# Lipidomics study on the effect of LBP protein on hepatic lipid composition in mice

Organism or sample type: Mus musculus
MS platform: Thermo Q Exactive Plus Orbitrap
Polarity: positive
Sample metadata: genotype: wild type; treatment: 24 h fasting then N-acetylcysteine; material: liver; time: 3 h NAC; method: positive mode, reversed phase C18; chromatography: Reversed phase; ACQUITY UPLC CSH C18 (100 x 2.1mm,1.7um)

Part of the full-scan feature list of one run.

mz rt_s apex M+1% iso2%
1541.4449 1158 7.4e5 121 75
976.9277 1158 7.0e5 - -
902.8132 1160 1.1e7 60 -
896.7676 1160 9.1e6 58 -
922.7841 1160 4.6e6 65 -
924.7985 1160 4.4e6 62 -
926.8130 1160 3.9e6 66 -
870.7538 1160 3.3e6 55 -
928.8303 1160 3.2e6 - -
920.7705 1160 2.9e6 78 -
846.7526 1160 2.8e6 61 -
958.8768 1160 2.7e6 59 -
948.8008 1160 2.1e6 54 -
636.5552 1160 2.0e6 49 -
946.7850 1160 1.8e6 58 -
956.8626 1160 1.6e6 64 -
610.5399 1160 1.6e6 38 -
950.8150 1160 1.5e6 54 -
894.7529 1160 1.4e6 58 -
931.8482 1160 1.3e6 - -
638.5718 1160 1.2e6 56 25
944.8629 1160 1.1e6 77 -
984.8916 1160 1.1e6 54 -
338.3408 1160 9.7e5 - -
944.7694 1160 9.3e5 65 -
942.8467 1160 9.2e5 63 -
952.8302 1160 9.2e5 53 -
844.7384 1160 8.6e5 56 -
980.8615 1160 8.6e5 52 -
982.8761 1160 8.6e5 73 -
954.8448 1160 8.5e5 60 -
612.5551 1160 8.2e5 - -
820.7369 1160 7.3e5 54 -
878.7344 1160 7.0e5 - -
968.8617 1160 6.5e5 - -
812.6545 1160 6.5e5 - -
1515.4296 1160 6.3e5 119 79
986.9077 1160 6.2e5 66 -
1685.5397 1161 2.3e6 118 91
1556.4637 1162 1.2e6 60 36
937.8955 1164 7.5e5 - -
1622.5052 1164 7.2e5 102 -
1661.5389 1165 9.6e6 135 82
960.8935 1165 7.3e6 - -
950.9005 1165 1.7e6 - -
239.2244 1165 7.1e5 - -
854.8063 1173 1.5e6 24 -
1624.5241 1173 6.4e5 77 -
1597.5069 1174 1.1e7 117 66
852.7975 1174 8.4e6 - -
948.8927 1174 7.1e6 - -
1663.5541 1174 6.7e6 126 77
961.8972 1174 4.8e6 - -
946.8774 1174 3.7e6 71 -
964.9174 1174 3.2e6 - -
988.9243 1174 8.0e5 - -
1637.5390 1176 6.2e6 119 78
1729.6022 1176 1.6e6 133 105
551.5025 1176 7.6e5 - -
882.8298 1177 1.6e6 - -
1611.5239 1180 7.2e5 139 90
825.7725 1182 1.4e6 - -
918.8473 1184 1.5e6 - -
1665.5708 1185 2.1e6 117 81
1731.6176 1185 9.6e5 104 81
1705.6032 1186 7.4e5 136 -
1680.5921 1190 7.7e5 - -
878.8912 1192 1.1e6 55 -
878.9155 1192 9.3e5 - -
853.8022 1200 4.3e6 - -
864.8002 1200 1.9e6 - -
921.8652 1200 1.7e6 - -
892.8307 1200 1.6e6 - -
879.7377 1200 7.6e5 - -
920.8623 1207 2.9e6 - -
878.7133 1207 7.9e5 53 -
919.8478 1214 1.7e6 - -
765.5761 1216 1.5e6 - -
878.8916 1217 1.1e6 - -
878.9139 1217 8.7e5 66 -
876.8413 1218 6.9e5 - -
879.8592 1218 6.8e5 - -
917.8286 1221 6.8e5 - -
883.7693 1224 7.0e6 56 18
881.7537 1224 4.1e6 57 -
855.7385 1224 1.0e6 63 -
899.7429 1228 2.8e6 56 23
897.7285 1228 2.1e6 63 -
1468.0076 1228 1.4e6 107 67
232.1152 1231 1.1e6 12 -
226.9512 1242 8.8e5 - -
768.5526 1252 8.3e6 47 13
813.6829 1252 8.0e6 52 -
874.7838 1252 7.7e6 54 -
876.7986 1252 5.6e6 56 -
900.7989 1252 5.4e6 63 -
872.7689 1252 4.9e6 62 -
734.5688 1252 4.5e6 43 12
764.5213 1252 4.3e6 52 -
815.6972 1252 4.1e6 49 13
898.7832 1252 4.0e6 60 -
792.5520 1252 3.7e6 47 20
787.6652 1252 3.1e6 45 12
878.8135 1252 2.9e6 - -
801.6835 1252 2.5e6 48 10
832.5824 1252 2.2e6 51 -
896.7683 1252 2.1e6 57 -
848.7681 1252 2.1e6 46 -
744.5529 1252 1.9e6 51 24
740.5219 1252 1.6e6 43 -
879.7398 1252 1.6e6 57 -
850.7826 1252 1.6e6 41 23
926.8143 1252 1.6e6 67 -
780.5513 1252 1.6e6 47 -
928.8287 1252 1.4e6 65 -
924.7990 1252 1.3e6 68 -
905.7562 1252 1.3e6 60 -
756.5526 1252 1.3e6 49 -
731.6062 1252 1.3e6 37 -
648.6284 1252 1.2e6 45 -
904.7529 1252 1.2e6 - -
811.6642 1252 1.2e6 - -
930.7730 1252 1.1e6 73 -
903.7411 1252 1.1e6 - -
636.5557 1252 1.1e6 32 -
716.5217 1252 1.1e6 37 -
877.7268 1252 1.1e6 63 -
703.5744 1252 1.0e6 45 -
932.7873 1252 9.7e5 73 -
523.4503 1252 9.7e5 - -
922.7827 1252 9.5e5 61 -
804.5510 1252 9.4e5 - -
774.5623 1252 9.1e5 - -
856.5762 1252 9.0e5 56 46
742.5365 1252 9.0e5 32 -
790.5321 1252 8.4e5 51 -
902.7408 1252 8.2e5 - -
796.5834 1252 8.2e5 39 -
890.7774 1252 8.0e5 50 -
812.5445 1252 8.0e5 - -
772.5838 1252 7.9e5 42 -
541.4610 1252 7.9e5 29 -
916.7919 1252 7.9e5 61 -
870.7540 1252 7.6e5 58 -
846.7531 1252 7.5e5 44 -
788.5420 1252 7.4e5 - -
496.3391 1252 7.3e5 - -
928.7568 1252 7.1e5 73 -
909.7120 1252 7.0e5 53 49
650.6433 1252 6.9e5 40 -
800.5781 1252 6.9e5 53 -
828.5488 1252 6.9e5 65 -
627.5349 1252 6.5e5 46 -
888.7622 1252 6.5e5 54 -
816.5742 1252 6.4e5 - -
948.7985 1252 6.3e5 63 -
902.8141 1253 4.1e6 60 -
269.2258 1253 1.5e6 - -
893.6962 1253 9.1e5 66 -
895.7116 1254 1.3e6 56 -
919.7110 1254 7.7e5 58 -
921.7253 1254 6.6e5 53 -
810.5991 1278 1.2e7 52 17
758.5688 1278 1.0e7 44 -
786.5994 1278 9.7e6 49 22
806.5684 1278 9.4e6 50 26
782.5685 1278 6.8e6 49 -
760.5828 1278 6.5e6 42 15
834.5992 1278 4.8e6 54 21
768.5527 1278 2.5e6 49 15
764.5217 1278 1.7e6 49 -
813.6831 1278 1.5e6 52 -
734.5687 1278 1.4e6 47 -
792.5522 1278 1.3e6 52 19
832.5832 1278 1.0e6 54 -
756.5528 1278 7.4e5 57 -
780.5524 1278 7.4e5 44 -
